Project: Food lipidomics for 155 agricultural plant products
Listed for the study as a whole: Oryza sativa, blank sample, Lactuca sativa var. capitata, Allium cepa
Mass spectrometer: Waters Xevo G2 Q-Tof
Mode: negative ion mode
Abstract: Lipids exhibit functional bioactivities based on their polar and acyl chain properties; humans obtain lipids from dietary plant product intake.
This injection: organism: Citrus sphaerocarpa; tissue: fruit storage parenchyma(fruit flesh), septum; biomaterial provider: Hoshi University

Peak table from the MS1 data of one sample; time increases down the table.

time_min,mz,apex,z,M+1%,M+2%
5.28,869.7072,2.8e2,-,-,-
5.28,960.6298,2.3e2,-,-,-
5.28,782.6253,2.2e2,-,-,-
5.28,193.0212,1.3e2,-,-,-
5.28,986.5511,1.1e2,-,-,-
5.29,743.6233,5.5e2,-,-,-
5.29,976.7026,4.5e2,1,44,-
5.29,822.6033,3.7e2,-,-,-
5.29,142.8838,1.7e2,-,-,-
5.29,144.9244,1.5e2,-,-,-
5.29,144.8843,3.4e2,-,-,-
5.29,1022.5158,3.1e2,-,-,-
5.29,142.0414,1.8e2,-,-,-
5.29,1515.1452,1.6e2,-,-,-
5.29,876.4724,1.5e2,-,-,-
5.30,1034.6966,4.9e2,-,-,-
5.30,915.6980,4.4e2,-,-,-
5.30,932.6881,4.0e2,1,58,-
5.30,987.7486,2.5e2,-,-,-
5.30,156.9805,1.8e2,-,-,-
5.30,928.6885,1.6e2,-,-,-
5.31,699.4894,4.6e2,-,-,-
5.31,698.4810,3.9e2,-,-,-
5.31,941.6572,3.8e2,-,-,-
5.31,1287.7570,1.8e2,-,-,-
5.31,1088.6178,1.7e2,-,-,-
5.31,914.6988,4.6e2,-,-,-
5.31,977.6836,2.7e2,-,-,-
5.31,830.6582,2.1e2,-,-,-
5.31,193.0264,1.9e2,-,-,-
5.31,144.8731,1.5e2,-,-,-
5.32,1035.6944,3.3e2,-,-,-
5.32,942.6317,2.7e2,-,-,-
5.32,802.5601,2.5e2,-,-,-
5.32,1290.8005,1.5e2,-,-,-
5.32,182.8359,1.2e2,-,-,-
5.32,831.6159,3.6e2,-,-,-
5.32,543.4442,3.6e2,-,-,-
5.32,891.6988,3.5e2,-,-,-
5.32,112.0133,2.4e2,-,-,-
5.32,173.0020,1.9e2,-,-,-
5.32,142.8778,1.6e2,-,-,-
5.32,744.6208,1.3e2,-,-,-
5.32,1004.6696,2.5e2,-,-,-
5.32,810.6073,2.2e2,-,-,-
5.33,797.5774,3.2e2,-,-,-
5.33,931.6789,3.2e2,1,85,-
5.33,324.7149,2.0e2,-,-,-
5.33,926.6919,2.0e2,-,-,-
5.33,696.4730,5.6e2,-,-,-
5.33,868.5980,3.1e2,1,76,-
5.34,285.9415,1.8e2,-,-,-
5.34,814.6178,1.5e2,-,-,-
5.34,785.5992,3.0e2,-,-,-
5.34,1036.7110,1.3e2,-,-,-
5.34,519.4357,1.1e2,-,-,-
5.34,957.6331,1.1e2,-,-,-
5.35,669.4436,4.5e2,-,-,-
5.35,129.0174,4.4e2,-,-,-
5.35,811.6081,3.8e2,-,-,-
5.35,106.0396,2.4e2,-,-,-
5.35,107.0260,1.6e2,-,-,-
5.35,699.5052,4.7e2,-,-,-
5.35,734.4554,1.7e2,-,-,-
5.35,882.6066,4.9e2,-,-,-
5.35,677.4000,2.7e2,-,-,-
5.36,322.7195,3.9e2,-,-,-
5.36,144.9224,2.8e2,-,-,-
5.36,914.6891,2.2e2,-,-,-
5.36,324.7099,1.9e2,-,-,-
5.37,868.6084,3.5e2,-,-,-
5.37,142.8826,1.8e2,-,-,-
5.37,698.4933,5.9e2,-,-,-
5.37,798.6010,5.0e2,-,-,-
5.37,784.5837,3.5e2,-,-,-
5.37,717.6066,3.4e2,-,-,-
5.37,814.5956,2.8e2,-,-,-
5.37,101.9332,2.1e2,-,-,-
5.37,1303.7792,1.4e2,-,-,-
5.37,123.0542,1.4e2,-,-,-
5.38,320.7202,4.6e2,-,-,-
5.38,802.5488,2.6e2,-,-,-
5.38,694.4495,2.3e2,-,-,-
5.38,320.7123,4.8e2,-,-,-
5.38,883.6168,4.7e2,-,-,-
5.38,299.2003,3.6e2,-,-,-
5.38,655.6092,2.2e2,-,-,-
5.38,183.9492,2.0e2,-,-,-
5.38,200.8626,1.6e2,-,-,-
5.38,148.0563,2.1e2,-,-,-
5.39,670.4396,2.8e2,-,-,-
5.39,137.0095,2.2e2,-,-,-
5.39,285.9433,1.7e2,-,-,-
5.39,864.6646,2.8e2,-,-,-
5.39,160.0533,1.6e2,-,-,-
5.40,826.6826,2.8e2,-,-,-
5.40,880.6561,2.5e2,-,-,-
5.40,134.0357,2.2e2,-,-,-
5.40,142.8864,1.6e2,-,-,-
5.40,581.4681,1.3e2,-,-,-
5.40,910.7129,1.1e2,-,-,-
5.40,144.8808,3.6e2,-,-,-
5.40,799.6012,2.9e2,-,-,-
5.40,891.6800,2.6e2,-,-,-
5.40,130.0391,1.7e2,-,-,-
5.40,734.4686,1.4e2,-,-,-
5.41,693.4532,4.8e2,-,-,-
5.41,699.5012,4.7e2,-,-,-
5.41,896.6490,4.1e2,-,-,-
5.41,863.6467,3.6e2,-,-,-
5.41,826.6613,3.4e2,-,-,-
5.41,974.7290,2.6e2,-,-,-
5.41,718.6061,2.4e2,-,-,-
5.41,573.4551,2.2e2,-,-,-
5.41,815.5852,2.1e2,-,-,-
5.41,499.4183,1.8e2,-,-,-
5.41,1006.5211,1.4e2,-,-,-
5.41,898.7100,4.1e2,-,-,-
5.41,144.8840,3.2e2,-,-,-
5.41,115.0032,3.0e2,-,-,-
5.41,840.6143,2.4e2,-,-,-
5.42,729.6091,5.5e2,-,-,-
5.42,924.6450,4.4e2,-,-,-
5.42,527.4041,2.4e2,-,-,-
5.42,986.6673,4.6e2,-,-,-
5.42,882.6341,4.4e2,-,-,-
5.42,844.6039,3.2e2,-,-,-
5.42,796.5794,2.0e2,-,-,-
5.43,696.4761,5.4e2,-,-,-
5.43,682.5925,3.2e2,-,-,-
5.43,891.6977,2.9e2,-,-,-
5.43,107.0298,1.3e2,-,-,-
5.43,693.4412,2.8e2,-,-,-
5.43,700.6282,4.4e2,-,-,-
5.43,173.0110,2.6e2,-,-,-
5.43,842.5890,2.4e2,-,-,-
5.43,717.5988,1.4e2,-,-,-
5.43,137.0360,1.2e2,-,-,-
5.44,173.0056,3.2e2,-,-,-
5.44,800.6181,2.7e2,-,-,-
5.44,763.6273,2.2e2,-,-,-
5.44,123.0552,1.4e2,-,-,-
5.45,974.7129,4.2e2,-,-,-
5.45,919.6781,2.5e2,-,-,-
5.45,828.6000,2.2e2,-,-,-
5.45,710.6349,1.1e2,-,-,-
5.45,887.6671,3.0e2,-,-,-
5.45,705.5915,2.1e2,-,-,-
5.45,845.6037,1.9e2,-,-,-
5.45,1261.7486,1.8e2,-,-,-
5.45,1290.7829,1.2e2,-,-,-
5.46,859.6178,4.8e2,-,-,-
5.46,673.4809,4.5e2,-,-,-
5.46,769.4459,2.9e2,-,-,-
5.46,797.5934,1.9e2,-,-,-
5.46,726.6340,1.9e2,-,-,-
5.46,573.4454,4.6e2,-,-,-
5.46,860.6338,4.1e2,-,-,-
5.46,700.5939,2.9e2,-,-,-
5.47,730.5996,5.4e2,-,-,-
5.47,134.8963,1.7e2,-,-,-
5.47,666.6101,5.6e2,-,-,-
5.47,745.6468,4.8e2,-,-,-
5.47,670.4544,3.4e2,-,-,-
5.47,887.6431,2.0e2,-,-,-
5.47,137.0096,1.0e2,-,-,-
5.47,856.7033,5.9e2,-,-,-
5.47,828.5886,3.0e2,-,-,-
5.47,299.1956,2.5e2,-,-,-
5.47,701.5094,1.6e2,-,-,-
5.48,527.4080,2.1e2,-,-,-
5.48,824.6825,1.5e2,-,-,-
5.48,762.6137,3.2e2,-,-,-
5.48,183.9445,2.5e2,-,-,-
5.48,144.9202,2.3e2,-,-,-
5.48,827.5968,2.0e2,-,-,-
5.49,1000.7484,3.8e2,-,-,-
5.49,173.0091,3.5e2,-,-,-
5.49,322.7159,3.1e2,-,-,-
5.49,691.4261,2.6e2,-,-,-
5.49,907.6810,2.0e2,-,-,-
5.49,736.6128,2.0e2,-,-,-
5.49,699.4878,3.7e2,-,-,-
5.49,107.0233,1.8e2,-,-,-
5.50,320.7154,3.5e2,-,-,-
5.50,107.0261,2.5e2,-,-,-
5.50,842.5818,1.9e2,-,-,-
5.50,693.4691,4.4e2,-,-,-
5.50,159.9767,2.9e2,-,-,-
5.50,691.4222,3.6e2,-,-,-
5.50,699.6321,3.4e2,-,-,-
5.50,649.4838,2.7e2,-,-,-
5.50,825.6207,2.5e2,-,-,-
5.50,121.0384,1.3e2,-,-,-
5.51,845.6271,2.4e2,-,-,-
5.51,134.0372,1.6e2,-,-,-
5.51,868.6283,5.6e2,-,-,-
5.51,749.6166,3.7e2,-,-,-
5.51,704.5945,3.6e2,-,-,-
5.51,869.6095,3.1e2,-,-,-
